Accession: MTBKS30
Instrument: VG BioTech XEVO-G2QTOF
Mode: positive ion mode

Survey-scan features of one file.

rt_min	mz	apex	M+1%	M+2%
11.12	149.931	3.8e3	-	-
11.12	282.280	3.4e3	22	-
11.15	147.932	3.9e3	-	-
11.17	188.958	4.4e3	-	-
11.18	101.071	3.7e3	-	-
11.19	593.277	3.1e3	39	-
11.20	271.275	4.3e3	-	-
11.28	144.983	2.1e3	-	-
11.30	422.304	1.9e3	-	-
11.31	338.342	4.4e3	-	-
11.41	608.297	1.3e4	23	-
11.41	607.294	3.3e4	-	-
11.41	645.250	5.8e3	41	13
11.50	429.242	5.9e3	27	13
11.50	391.286	5.8e3	28	-
11.51	149.024	2.2e3	-	-
11.54	809.539	3.0e3	-	-
11.54	897.592	2.8e3	55	17
11.55	853.566	3.3e3	-	-
11.57	633.432	1.9e3	-	-
11.58	677.461	3.5e3	38	17
11.58	633.435	3.4e3	-	-
11.59	589.409	2.5e3	-	-
11.59	721.488	3.3e3	-	-
11.59	765.514	3.2e3	-	-
11.62	545.382	2.1e3	-	-
11.87	813.489	2.4e3	-	-
11.91	338.342	1.6e4	27	4
12.15	465.334	1.9e3	-	-
12.59	144.983	3.2e3	-	-
12.60	102.128	3.1e3	-	-
12.77	184.987	4.3e4	6	41
12.77	151.036	5.8e3	18	19
12.77	188.980	2.6e3	-	-
12.77	145.955	1.8e3	-	-
12.78	381.081	1.6e4	13	11
12.78	949.612	1.4e4	51	20
12.78	140.997	1.2e4	-	-
12.78	139.989	1.1e4	-	-
12.78	106.087	7.9e3	6	-
12.78	143.959	4.9e3	-	-
12.78	142.992	4.8e3	-	-
12.78	365.108	4.2e3	15	-
12.78	160.098	2.0e3	-	-
12.78	176.093	2.0e3	-	-
12.78	223.990	6.3e3	-	-
12.78	182.963	3.2e3	-	-
12.79	188.979	1.9e3	-	-
12.79	145.955	2.2e3	-	-
12.80	141.984	5.0e3	-	-
12.80	184.986	3.3e4	7	41
12.80	140.996	8.3e3	-	-
12.80	143.959	5.0e3	-	-
12.80	142.992	3.6e3	8	-
12.80	131.534	2.2e3	-	-
12.80	111.021	5.2e4	-	-
12.80	112.019	2.2e4	-	-
12.80	139.989	1.2e4	-	-
12.80	91.504	3.9e3	-	-
12.80	113.017	3.7e3	-	-
12.80	112.519	3.7e3	-	-
12.80	90.507	9.0e3	-	-
12.80	111.522	6.3e3	-	-
12.81	156.992	2.8e3	12	-
12.95	241.885	2.1e3	-	-
13.00	110.021	5.4e3	-	-
13.00	89.507	1.9e3	-	-
13.01	154.991	2.5e3	-	-
13.04	113.964	2.4e3	-	-
13.06	182.986	4.2e3	10	-
13.19	186.957	2.4e3	-	-
13.19	130.967	3.5e3	-	-
13.28	158.962	7.2e3	11	-
13.29	128.951	1.8e3	-	-
13.90	118.943	2.4e3	-	-
